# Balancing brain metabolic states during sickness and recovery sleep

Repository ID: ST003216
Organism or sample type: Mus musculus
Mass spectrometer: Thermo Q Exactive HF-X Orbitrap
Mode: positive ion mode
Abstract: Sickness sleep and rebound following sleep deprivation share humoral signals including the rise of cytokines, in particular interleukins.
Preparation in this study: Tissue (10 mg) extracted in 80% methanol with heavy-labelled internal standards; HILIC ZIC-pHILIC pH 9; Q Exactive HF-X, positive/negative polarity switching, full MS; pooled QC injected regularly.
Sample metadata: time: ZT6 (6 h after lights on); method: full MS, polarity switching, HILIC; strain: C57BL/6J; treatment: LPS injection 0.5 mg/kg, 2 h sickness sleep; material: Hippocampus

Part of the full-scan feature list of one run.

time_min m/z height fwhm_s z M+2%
8.51 180.1592 4.3e5 9 - -
8.53 98.9840 2.5e6 6 - -
8.53 258.0853 2.3e6 11 - -
8.53 876.1084 2.0e6 13 - -
8.53 878.1052 8.3e5 8 - -
8.53 814.5992 6.9e5 10 - -
8.53 753.0895 6.3e5 9 - -
8.53 280.0920 6.3e5 8 - -
8.55 258.1220 4.5e6 10 - -
8.55 174.0872 2.7e6 10 - -
8.55 688.5865 1.5e6 11 1 -
8.55 634.5927 9.4e5 10 - -
8.55 91.0542 8.9e5 8 - -
8.55 125.6115 6.8e5 9 - -
8.57 751.0939 2.6e6 16 - -
8.57 259.3198 2.1e6 8 - -
8.57 256.9083 2.0e6 8 - -
8.57 503.0610 1.9e6 10 - -
8.57 145.0442 1.7e6 11 - -
8.57 518.0920 1.7e6 8 - -
8.57 697.1000 1.4e6 8 - -
8.57 378.0466 1.3e6 8 - -
8.57 768.1200 1.3e6 9 - -
8.57 126.4343 8.1e5 8 - -
8.57 166.0263 7.2e5 7 - -
8.57 71.0717 6.9e5 7 - -
8.57 71.0726 5.0e5 6 - -
8.58 361.0868 4.3e6 9 - -
8.58 108.0113 3.9e6 12 - -
8.58 261.6044 3.4e6 7 - -
8.58 283.1094 3.0e6 10 - -
8.58 393.0770 2.9e6 8 - -
8.58 259.1456 1.7e6 11 - -
8.58 86.0963 1.5e6 6 - -
8.58 240.0993 1.4e6 7 - -
8.58 252.0359 1.4e6 8 - -
8.58 813.6013 1.3e6 11 - -
8.58 877.1076 9.5e5 10 - -
8.58 203.1390 7.4e5 4 - -
8.60 515.2122 3.5e6 7 1 -
8.60 127.0189 3.4e6 10 - -
8.60 336.0868 3.0e6 13 - -
8.60 233.1132 1.9e6 8 - -
8.60 363.0816 8.5e5 8 - -
8.62 126.0267 1.6e6 11 - -
8.64 429.0879 9.2e5 88 - -
8.68 230.0954 4.7e6 10 - -
8.68 186.1058 1.3e6 7 - -
8.70 215.0694 2.0e6 4 - -
8.71 304.2876 8.9e5 6 - -
8.73 264.1429 4.1e6 8 - -
8.73 65.7858 1.4e6 9 - -
8.75 132.5188 5.7e6 14 - -
8.75 131.6366 5.0e6 8 - -
8.75 87.0787 3.1e6 12 - -
8.75 65.7853 2.0e6 10 - -
8.75 94.0620 1.3e6 10 - -
8.77 131.6352 2.7e6 12 - -
8.77 115.0501 2.5e6 16 - -
8.77 72.0552 2.2e6 6 - -
8.77 132.5204 1.8e6 14 - -
8.79 349.0666 2.5e6 10 - -
8.79 87.0160 2.0e6 11 - -
8.79 238.9223 1.0e6 21 - -
8.81 666.1311 2.7e6 11 - -
8.81 87.0168 1.5e6 11 - -
8.83 695.1322 3.8e6 9 - -
8.83 343.1641 3.7e6 17 - -
8.83 72.0552 2.0e6 6 - -
8.83 135.0843 1.5e6 14 - -
8.84 426.0471 1.5e6 6 - -
8.86 261.1441 3.9e6 10 - -
8.86 84.0441 3.1e6 6 - -
8.88 217.1293 6.5e6 8 - -
8.88 83.0603 4.7e6 8 - -
8.88 110.0269 3.8e6 8 - -
8.88 112.9996 2.4e6 7 - -
8.88 655.1531 2.1e6 4 - -
8.88 255.1448 2.0e6 8 - -
8.88 463.1459 1.2e6 8 - -
8.90 147.0612 2.7e6 3 - -
8.92 245.0587 1.6e6 9 - -
8.92 142.0320 1.4e6 10 - -
8.92 304.1134 7.5e5 4 - -
8.92 77.2722 5.2e5 8 - -
8.94 615.1741 5.5e6 11 1 -
8.94 77.0212 4.7e6 10 - -
8.94 233.0588 4.3e6 10 - -
8.94 542.0676 3.8e6 10 - -
8.94 309.0885 3.8e6 9 - -
8.94 77.0220 3.3e6 10 - -
8.94 170.0922 3.1e6 16 - -
8.94 189.1232 2.9e6 7 - -
8.94 162.0218 2.7e6 9 - -
8.94 291.0640 2.3e6 10 - -
8.94 120.0654 2.0e6 9 - -
8.94 428.0361 1.9e6 8 - -
8.94 524.0574 1.6e6 7 - -
8.94 100.0214 1.4e6 7 - -
8.94 73.7891 1.1e6 8 - -
8.94 519.1783 1.0e6 12 - -
8.94 116.1432 5.2e5 18 - -
8.94 83.1390 5.1e5 4 - -
8.96 123.0552 6.3e6 10 - -
8.96 290.0801 9.2e5 10 - -
8.96 247.1663 8.8e5 12 - -
8.96 101.0596 8.0e5 19 - -
8.97 130.0463 5.0e6 9 - -
8.97 308.0490 1.6e6 9 - -
8.97 454.1594 1.4e6 9 - -
8.97 95.0126 6.2e5 6 - -
8.99 130.0562 1.3e6 11 - -
9.01 147.5963 2.0e6 9 - -
9.01 130.4823 9.9e5 9 - -
9.01 115.0946 9.7e5 6 - -
9.03 330.0724 3.0e6 19 - -
9.03 84.0379 2.2e6 11 - -
9.03 146.5590 2.0e6 7 - -
9.03 358.1636 1.3e6 10 - -
9.03 112.0392 1.1e6 8 - -
9.03 129.6195 8.8e5 6 - -
9.03 304.2869 4.9e5 11 - -
9.05 169.0582 1.7e6 8 - -
9.05 464.1424 9.7e5 423 - -
9.05 148.5857 6.5e5 10 - -
9.05 212.0699 4.7e5 14 - -
9.07 130.0401 3.2e6 8 1 -
9.07 85.0283 2.4e6 10 - -
9.07 130.0425 1.1e6 9 - -
9.07 97.0283 6.0e5 11 - -
9.09 133.0606 5.3e6 8 - -
9.09 130.0531 5.0e6 11 - -
9.09 104.0761 1.5e6 13 - -
9.09 130.0439 1.5e6 11 - -
9.09 127.0389 9.3e5 11 - -
9.09 172.0603 7.2e5 8 - -
9.10 154.0740 6.3e6 9 - -
9.10 360.1493 4.1e6 10 - -
9.10 149.0574 4.0e6 9 - -
9.10 149.0811 2.8e6 4 - -
9.10 148.0696 2.0e6 6 - -
9.10 367.1491 1.9e6 8 - -
9.10 105.0670 1.9e6 4 - -
9.10 148.0494 1.8e6 6 - -
9.10 190.1184 1.3e6 9 - -
9.10 131.0338 1.3e6 9 - -
9.10 148.0273 1.1e6 6 - -
9.10 136.0635 6.6e5 7 - -
9.10 107.0603 5.8e5 8 - -
9.10 293.1338 5.6e5 4 - -
9.12 490.1758 3.7e6 7 1 -
9.12 365.1048 2.0e6 8 - -
9.12 425.0436 1.5e6 9 - -
9.12 351.0327 8.8e5 4 - -
9.12 147.5376 8.0e5 6 - -
9.14 82.0650 2.6e6 13 - -
9.14 295.1130 1.6e6 7 - -
9.14 170.0422 1.4e6 7 - -
9.14 266.1229 5.9e5 12 - -
9.14 213.0944 4.8e5 26 - -
9.16 86.0534 1.5e6 11 - -
9.16 207.1336 1.3e6 4 - -
9.16 87.0373 1.2e6 12 - -
9.16 768.1212 1.1e6 9 - -
9.16 87.0567 4.7e5 9 - -
9.16 151.0964 3.7e5 14 - -
9.18 88.0473 5.2e6 9 1 -
9.18 315.1578 2.7e6 9 - -
9.18 128.0705 2.4e6 9 - -
9.18 68.0495 2.4e6 9 - -
9.18 87.0504 1.3e6 11 - -
9.18 251.1235 1.1e6 6 - -
9.18 446.1859 9.9e5 8 - -
9.18 256.0924 6.7e5 9 - -
9.18 108.0806 4.3e5 6 - -
9.20 184.0522 4.4e6 6 - -
9.20 447.1160 9.3e5 58 - -
9.20 263.0537 4.1e5 7 - -
9.22 184.0672 6.1e6 12 - -
9.22 184.0662 2.4e6 7 - -
9.22 206.0551 2.3e6 10 - -
9.22 184.0857 1.2e6 9 - -
9.22 427.1053 1.1e6 6 - -
9.22 114.0549 4.6e5 35 - -
9.23 326.0214 3.2e6 8 - -
9.23 395.1606 1.2e6 8 - -
9.25 176.0357 2.3e6 4 - -
9.25 491.0770 1.2e6 6 - -
9.25 156.0419 9.0e5 12 - -
9.25 470.1432 7.0e5 10 - -
9.25 184.8014 7.0e5 17 - -
9.25 183.3491 6.9e5 12 - -
9.25 73.0647 4.1e5 8 - -
9.27 124.9998 5.1e6 13 - -
9.27 279.1182 4.2e6 8 - -
9.27 516.4251 8.8e5 44 - -
9.27 144.9820 6.2e5 14 - -
9.27 109.1011 3.6e5 6 - -
9.29 399.1286 3.2e6 8 - -
9.29 184.0809 2.2e6 10 - -
